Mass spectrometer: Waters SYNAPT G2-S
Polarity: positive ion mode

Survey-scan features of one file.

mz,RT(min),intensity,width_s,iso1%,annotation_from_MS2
485.261,13.03,4.1e4,12,-,
480.342,13.03,3.7e4,12,-,
732.543,13.03,2.8e4,16,-,
441.238,13.03,2.7e4,16,-,
285.220,13.03,2.3e4,16,-,
287.235,13.03,1.7e4,12,-,
522.281,13.03,1.2e4,21,-,
764.518,13.11,1.4e5,39,45,PE 38:6; C43H74NO8P [M+H]+
586.324,13.11,6.1e4,21,-,
623.500,13.11,3.4e4,42,44,
584.325,13.11,2.1e4,56,39,
786.500,13.11,2.0e4,39,48,
510.353,13.17,3.5e6,14,26,
508.374,13.17,5.3e5,17,-,
532.335,13.17,4.5e5,14,25,
548.308,13.17,1.3e5,14,-,
530.356,13.17,5.4e4,14,-,
756.550,13.26,6.3e5,30,42,C42H78NO8P [M+H]+
780.549,13.26,2.5e5,30,42,
536.369,13.26,1.0e5,14,29,LPC 19:1; C27H54NO7P [M+H]+
790.534,13.26,8.7e4,26,49,
802.532,13.26,6.5e4,26,50,
730.534,13.26,2.6e4,51,46,
818.506,13.26,2.1e4,34,50,
649.515,13.26,1.9e4,30,44,
572.296,13.26,1.7e4,18,-,
782.565,13.32,1.0e6,25,45,
644.374,13.32,3.4e5,18,-,
820.521,13.32,9.1e4,21,45,
794.506,13.32,5.3e4,26,48,
768.549,13.32,4.0e4,25,43,
812.516,13.32,1.9e4,26,47,
602.425,13.32,1.7e4,12,60,
646.451,13.32,1.6e4,21,-,
624.939,13.32,1.3e4,18,-,
774.559,13.32,1.3e4,30,42,
542.320,13.32,1.3e4,26,-,
580.412,13.32,1.2e4,18,-,
745.473,13.32,1.1e4,48,-,
184.073,13.40,4.0e5,25,5,
303.231,13.40,1.4e5,16,-,
285.220,13.40,6.5e4,16,25,
794.564,13.40,3.7e4,48,42,
746.559,13.40,2.5e4,21,45,
267.210,13.40,2.2e4,16,-,
514.374,13.40,1.3e4,12,-,
558.399,13.40,1.2e4,18,-,
483.849,13.40,1.1e4,16,80,
505.861,13.40,1.0e4,12,-,
482.322,13.47,2.5e6,18,23,
464.312,13.47,9.6e5,18,23,
341.304,13.47,7.9e5,26,20,
504.304,13.47,5.6e5,18,-,
520.278,13.47,1.2e5,18,-,
461.262,13.47,6.7e4,18,20,
421.270,13.47,5.1e4,21,-,
790.584,13.47,2.6e4,18,49,
702.533,13.47,1.9e4,21,44,
125.000,13.47,1.6e4,21,-,
443.252,13.47,1.5e4,21,-,
526.285,13.47,1.4e4,18,-,
301.215,13.47,1.2e4,16,-,
524.369,13.53,8.0e6,16,44,LPC 18:0; C26H54NO7P [M+H]+
506.358,13.53,4.6e5,16,26,
104.107,13.53,1.4e5,16,-,
658.506,13.53,1.5e4,21,34,
550.626,13.53,1.3e4,26,44,
614.480,13.53,1.2e4,21,30,
546.351,13.61,2.0e6,18,26,C26H54NNaO7P+
550.384,13.61,4.8e5,14,26,LPC 20:1; C28H56NO7P [M+H]+
562.325,13.61,3.7e5,26,25,
572.366,13.61,2.9e5,18,27,
487.277,13.61,1.6e5,18,22,
588.341,13.61,5.9e4,18,-,
175.148,13.61,1.2e4,46,-,
796.502,13.61,1.2e4,39,-,
241.195,13.61,1.0e4,30,-,
672.418,13.67,1.5e4,30,-,
269.226,13.76,4.2e5,18,-,
576.340,13.76,2.9e4,43,-,
145.101,13.76,1.3e4,34,-,
159.117,13.76,1.1e4,39,-,
173.132,13.76,1.0e4,34,-,
828.547,13.82,6.2e6,21,51,
806.566,13.82,5.8e6,39,50,C46H80NO8P [M+H]+
832.580,13.82,1.2e6,48,47,
844.521,13.82,1.1e6,25,46,
778.533,13.82,3.4e5,26,44,C42H78NNaO8P+
769.474,13.82,2.4e5,21,45,
800.516,13.82,8.6e4,18,48,C44H76NNaO8P+
560.366,13.82,8.4e4,44,28,
795.497,13.82,5.9e4,21,-,
518.319,13.82,4.7e4,26,-,
645.482,13.82,4.6e4,21,45,
785.448,13.82,4.0e4,35,47,
816.548,13.82,2.3e4,26,49,
702.465,13.82,2.3e4,18,-,
752.517,13.82,1.7e4,30,46,
774.501,13.82,1.4e4,21,-,
798.553,13.82,1.3e4,21,-,
829.603,13.82,1.1e4,18,-,
719.457,13.82,1.0e4,18,-,
822.560,13.91,1.6e4,65,54,
706.498,13.91,1.5e4,13,-,
814.532,13.91,1.1e4,26,-,
772.543,13.91,1.1e4,86,41,
762.503,13.97,7.9e4,16,43,
790.522,13.97,6.0e4,16,44,
812.504,13.97,2.9e4,13,46,
621.485,13.97,2.2e4,21,45,
610.182,13.97,1.3e4,21,-,
538.384,14.03,1.5e5,26,28,LPC 19:0; C27H56NO7P [M+H]+
510.389,14.03,2.9e4,30,31,
784.487,14.03,2.7e4,21,34,
817.541,14.03,2.4e4,21,-,
838.516,14.03,1.4e4,25,53,
678.467,14.18,1.1e4,18,43,
810.593,14.26,2.6e5,72,44,PC 38:4; C46H84NO8P [M+H]+
643.282,14.26,1.7e5,39,29,
603.290,14.26,1.5e5,42,30,
800.516,14.26,9.4e4,18,48,
776.516,14.26,6.6e4,18,49,
848.551,14.26,5.8e4,26,46,
361.272,14.26,4.8e4,46,26,
659.256,14.26,3.8e4,42,30,
810.501,14.26,3.2e4,18,44,
816.490,14.26,2.2e4,25,66,
665.264,14.26,2.2e4,39,33,
585.279,14.26,1.8e4,48,33,
647.499,14.26,1.8e4,18,47,
518.319,14.26,1.7e4,18,-,
796.502,14.26,1.6e4,26,-,
532.370,14.26,1.6e4,12,-,
824.566,14.26,1.4e4,43,-,
836.607,14.26,1.4e4,51,42,
685.431,14.26,1.1e4,18,-,
750.501,14.26,1.1e4,18,-,
776.575,14.26,1.1e4,39,47,
826.532,14.32,5.1e5,21,48,
802.531,14.32,1.4e5,30,45,
842.505,14.32,1.2e5,30,48,
754.534,14.32,7.2e4,39,-,
621.300,14.32,2.2e4,46,32,
767.460,14.32,2.2e4,21,57,
798.555,14.32,1.8e4,42,-,
782.507,14.32,1.6e4,39,52,
792.490,14.32,1.6e4,26,63,
681.238,14.32,1.2e4,42,29,
740.518,14.41,1.6e5,21,41,
755.532,14.41,1.4e5,16,-,
599.500,14.41,5.6e4,21,40,
778.474,14.41,2.3e4,17,47,
774.559,14.41,1.4e4,39,48,
689.488,14.47,3.2e5,21,31,
766.533,14.47,2.0e5,21,43,
788.517,14.47,6.5e4,34,44,
733.514,14.47,5.9e4,12,-,
579.267,14.47,5.3e4,25,31,
625.515,14.47,5.1e4,21,42,
539.274,14.47,3.2e4,21,30,
385.272,14.47,3.2e4,34,27,
804.490,14.47,2.1e4,21,54,
521.263,14.47,1.9e4,21,29,
279.092,14.47,1.5e4,111,18,
595.240,14.47,1.4e4,25,29,
557.284,14.47,1.4e4,21,30,
645.462,14.53,1.5e5,12,-,
770.565,14.53,9.0e4,26,44,
744.550,14.53,7.8e4,35,46,C41H78NO8P [M+H]+
818.505,14.53,6.3e4,35,-,
793.551,14.53,1.5e4,35,-,
808.518,14.53,1.3e4,39,58,
830.564,14.61,7.8e5,39,49,
259.169,14.61,1.0e4,14,-,
738.503,14.68,3.0e4,18,46,
597.485,14.68,1.1e4,21,-,
552.399,14.76,7.5e4,39,35,LPC 20:0; C28H58NO7P [M+H]+
434.234,14.76,2.3e4,18,28,
788.606,14.76,1.9e4,23,43,
782.565,14.82,4.7e6,34,47,
808.580,14.82,1.2e6,39,48,
337.272,14.91,1.7e4,42,27,
531.266,14.91,1.4e4,21,28,
473.264,14.91,1.3e4,26,29,
663.450,14.97,2.4e6,18,44,
804.547,14.97,2.0e6,35,46,PC 38:7; C46H78NO8P [M+H]+
820.521,14.97,5.8e5,39,45,
607.388,14.97,2.9e5,18,38,
685.432,14.97,2.5e5,18,41,
846.536,14.97,1.5e5,48,45,
383.139,14.97,1.2e5,18,21,
327.077,14.97,1.2e5,18,-,
495.263,14.97,1.0e5,18,30,
439.201,14.97,9.9e4,18,26,
701.405,14.97,8.4e4,18,43,
551.326,14.97,7.7e4,18,34,
745.474,14.97,6.6e4,30,44,
574.381,14.97,2.5e4,39,-,
823.526,14.97,2.5e4,39,24,
761.448,14.97,2.2e4,39,47,
